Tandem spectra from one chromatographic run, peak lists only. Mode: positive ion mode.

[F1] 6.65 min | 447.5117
133.147=26%;151.151=4%;177.159=18%;
195.100=100%;196.170=8%;341.298=12%;
385.361=4%;403.401=4%

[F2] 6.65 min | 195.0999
89.078=100%;133.063=85%;177.231=62%;
178.129=6%

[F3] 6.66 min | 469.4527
450.470=14%;451.414=4%;467.424=100%

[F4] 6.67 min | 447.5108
133.145=27%;151.062=4%;177.204=18%;
195.124=100%;196.227=4%;341.292=11%;
403.412=5%

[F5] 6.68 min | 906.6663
233.198=16%;291.193=15%;349.144=12%;
407.147=14%;465.177=11%;483.410=4%;
523.160=9%;541.471=3%;581.328=8%;
599.552=4%;639.436=6%;889.578=100%;
890.508=34%

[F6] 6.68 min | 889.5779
233.168=69%;271.222=7%;288.955=10%;
290.309=8%;291.217=44%;292.159=6%;
309.295=6%;331.185=13%;347.311=14%;
349.078=100%;350.403=7%;407.146=56%;
408.196=10%;425.354=7%;465.252=76%;
483.592=15%;523.213=55%;541.510=12%;
581.256=36%;599.463=17%;639.414=26%;
715.646=8%;813.647=16%;831.696=14%;
832.505=8%;869.000=7%;870.649=6%;
871.481=9%

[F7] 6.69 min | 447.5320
133.100=26%;151.180=6%;177.094=19%;
195.125=100%;196.201=8%;341.321=13%;
385.430=4%;403.444=6%

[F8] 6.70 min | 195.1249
89.073=100%;133.133=97%;134.087=6%;
151.179=8%;178.082=9%

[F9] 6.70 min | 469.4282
213.271=3%;449.383=4%;450.508=9%;
451.484=7%;467.415=100%;469.431=68%

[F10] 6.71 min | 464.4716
445.376=13%;446.427=5%;447.475=100%;
448.488=19%

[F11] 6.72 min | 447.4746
133.120=24%;177.183=24%;195.182=100%;
196.249=6%;341.267=14%;385.290=4%;
403.356=4%

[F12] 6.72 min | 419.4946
89.095=21%;195.228=100%;196.219=7%;
312.785=4%;314.358=3%;357.339=5%;
399.389=5%;401.399=3%

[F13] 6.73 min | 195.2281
89.170=89%;107.175=18%;133.119=100%;
134.099=3%;151.215=19%;177.234=68%;
178.276=4%

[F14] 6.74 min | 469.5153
213.205=4%;450.470=5%;451.486=7%;
467.563=100%

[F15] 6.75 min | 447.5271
177.190=20%;195.210=100%;341.334=12%;
385.362=4%;403.433=4%;431.380=3%;
445.353=4%

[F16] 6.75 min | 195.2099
89.111=100%;90.013=9%;133.134=99%;
133.997=4%;146.986=3%;177.214=100%

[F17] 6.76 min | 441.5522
150.975=3%;229.195=17%;297.346=3%;
313.049=4%;315.159=5%;339.321=6%;
421.386=14%;422.486=20%;423.280=36%;
424.195=12%;425.311=9%;439.360=100%

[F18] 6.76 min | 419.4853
133.097=27%;151.111=5%;177.099=22%;
195.165=100%;196.230=9%;313.170=14%;
357.291=4%;375.421=6%;399.324=5%

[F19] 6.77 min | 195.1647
133.172=100%;134.165=5%;151.051=16%;
177.151=86%

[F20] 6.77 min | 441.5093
229.262=12%;291.339=5%;297.364=9%;
315.267=4%;321.397=4%;339.180=8%;
357.151=4%;359.392=5%;381.305=4%;
404.427=7%;405.376=5%;406.430=3%;
407.417=3%;409.473=4%;421.497=18%;
422.491=25%;423.345=43%;424.316=12%;
425.414=13%;439.446=100%

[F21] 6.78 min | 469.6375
411.312=4%;451.462=5%;467.485=100%

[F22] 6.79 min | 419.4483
89.084=21%;133.142=27%;195.179=100%;
313.255=13%;357.387=5%;375.418=7%;
399.302=5%

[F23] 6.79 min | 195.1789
134.135=3%;151.160=17%;152.016=4%;
177.146=100%;177.993=3%

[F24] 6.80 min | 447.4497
177.152=19%;195.142=100%;196.216=7%;
341.273=12%;403.491=4%;429.424=5%;
431.289=8%;445.303=13%

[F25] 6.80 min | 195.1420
89.904=4%;107.126=4%;177.162=100%

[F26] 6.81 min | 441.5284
147.137=3%;163.091=3%;177.157=4%;
211.233=10%;215.060=4%;229.217=10%;
255.216=3%;297.275=4%;301.343=4%;
339.240=4%;379.436=3%;396.383=5%;
397.211=3%;406.314=5%;407.289=5%;
421.381=10%;422.414=28%;423.315=47%;
424.335=22%;425.465=18%;439.458=100%

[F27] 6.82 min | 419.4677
89.074=22%;133.044=27%;151.188=6%;
177.120=18%;195.182=100%;196.218=8%;
313.171=17%;314.258=3%;357.234=6%;
375.384=5%;399.359=6%;401.368=3%

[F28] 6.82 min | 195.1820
107.141=26%;133.174=100%;152.111=5%;
177.155=94%;178.132=10%

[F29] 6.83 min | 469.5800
450.456=4%;451.386=7%;452.357=3%;
467.482=100%

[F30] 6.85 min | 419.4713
89.055=21%;133.095=26%;177.163=20%;
195.216=100%;313.247=15%;357.262=4%;
375.448=4%;399.290=4%

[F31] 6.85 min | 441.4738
215.250=3%;229.262=5%;291.195=4%;
297.330=5%;299.365=3%;339.200=3%;
405.459=3%;406.497=3%;421.392=10%;
422.387=19%;423.359=27%;424.502=10%;
425.417=6%;439.376=100%

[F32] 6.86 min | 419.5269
89.112=22%;151.169=5%;177.121=24%;
195.090=100%;196.081=8%;311.331=4%;
313.222=17%;314.336=4%;357.246=5%;
375.452=6%;399.341=8%;401.301=3%

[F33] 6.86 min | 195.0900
89.163=100%;107.194=21%;133.147=99%;
151.082=36%;177.278=73%;178.290=11%

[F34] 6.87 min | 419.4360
133.089=30%;151.183=4%;177.120=22%;
195.199=100%;313.190=17%;357.351=6%;
375.439=5%;399.310=7%

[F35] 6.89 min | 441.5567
211.254=3%;215.224=4%;227.033=4%;
229.200=7%;241.229=4%;299.207=4%;
357.210=4%;372.397=5%;383.339=4%;
397.436=3%;399.243=3%;405.459=5%;
406.939=5%;421.510=16%;422.520=13%;
423.331=26%;424.452=8%;425.447=5%;
439.501=100%

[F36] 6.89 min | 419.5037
89.115=22%;133.123=28%;151.200=6%;
177.132=23%;195.213=100%;311.380=5%;
313.321=15%;357.289=5%;375.407=6%;
399.267=9%;401.341=4%

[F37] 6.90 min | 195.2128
107.145=5%;133.123=100%;151.176=17%;
177.170=48%

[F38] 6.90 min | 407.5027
360.337=100%;361.402=24%;362.434=5%;
391.471=4%

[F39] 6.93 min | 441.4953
213.204=3%;379.443=3%;395.339=5%;
403.362=3%;405.432=8%;421.380=11%;
423.505=28%;425.439=5%;439.343=100%

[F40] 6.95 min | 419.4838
89.094=22%;133.078=30%;151.158=5%;
177.089=21%;195.130=100%;196.139=8%;
267.310=7%;311.382=7%;313.176=15%;
314.338=3%;357.237=5%;375.438=4%;
399.269=11%;400.329=3%;401.423=5%

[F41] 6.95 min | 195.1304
89.175=87%;107.193=7%;132.227=4%;
133.218=100%;134.186=6%;151.152=12%;
177.192=36%

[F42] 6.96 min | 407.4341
360.353=100%;391.355=8%

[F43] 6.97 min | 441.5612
213.211=3%;229.173=9%;379.294=6%;
421.292=8%;422.309=10%;423.444=21%;
439.418=100%

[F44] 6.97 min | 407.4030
360.369=100%;391.335=6%

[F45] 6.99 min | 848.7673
175.133=8%;233.223=17%;291.179=14%;
349.150=13%;407.281=14%;425.369=4%;
465.189=10%;483.475=4%;523.290=10%;
581.310=7%;603.487=3%;639.208=4%;
811.631=12%;812.673=7%;813.737=4%;
829.797=7%;831.446=100%;832.484=36%;
846.765=4%

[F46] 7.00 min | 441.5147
163.179=4%;229.188=6%;339.155=4%;
379.426=4%;397.394=4%;404.351=3%;
421.421=11%;422.518=9%;423.441=21%;
424.404=7%;425.497=6%;439.384=100%

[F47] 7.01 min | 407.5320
360.408=100%;361.379=23%

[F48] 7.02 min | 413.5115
173.156=5%;189.135=6%;203.222=6%;
213.247=6%;227.003=12%;233.175=5%;
255.243=15%;268.717=6%;283.295=18%;
285.333=5%;302.198=7%;303.142=10%;
351.382=9%;352.316=13%;353.302=17%;
354.330=6%;355.275=12%;359.228=7%;
365.423=8%;368.456=5%;377.436=18%;
379.298=13%;381.359=7%;385.225=5%;
393.388=61%;394.417=41%;395.441=100%;
411.315=94%

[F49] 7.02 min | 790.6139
175.147=4%;233.151=8%;291.100=7%;
349.196=6%;406.417=100%;407.302=27%;
465.202=5%;523.169=4%;771.613=4%;
773.464=62%;774.551=21%;788.616=12%

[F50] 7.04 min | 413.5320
149.003=5%;157.154=8%;163.211=4%;
191.200=3%;193.008=4%;239.183=4%;
259.269=5%;283.322=8%;293.262=4%;
301.301=14%;302.329=4%;307.207=3%;
309.223=5%;329.297=5%;341.031=8%;
343.314=4%;351.007=5%;351.652=3%;
355.372=6%;357.441=14%;365.795=5%;
368.338=5%;377.437=8%;393.348=32%;
394.322=20%;395.454=55%;396.465=31%;
411.392=100%

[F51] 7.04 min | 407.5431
360.445=100%;361.445=27%;391.456=10%

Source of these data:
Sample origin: Halococcoides cellulosivorans
Mass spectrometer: LTQ XL
Preparation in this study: Freeze-dried biomass extracted by modified Bligh-Dyer, redissolved in hexane:isopropanol:water, analysed by normal-phase HPLC-ion trap MS (LTQ XL).
Material: archaeal biomass lipid extract
Setting: hypersaline lake isolate
Data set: Lipidome of archaea From Hypersaline Lakes2
MassIVE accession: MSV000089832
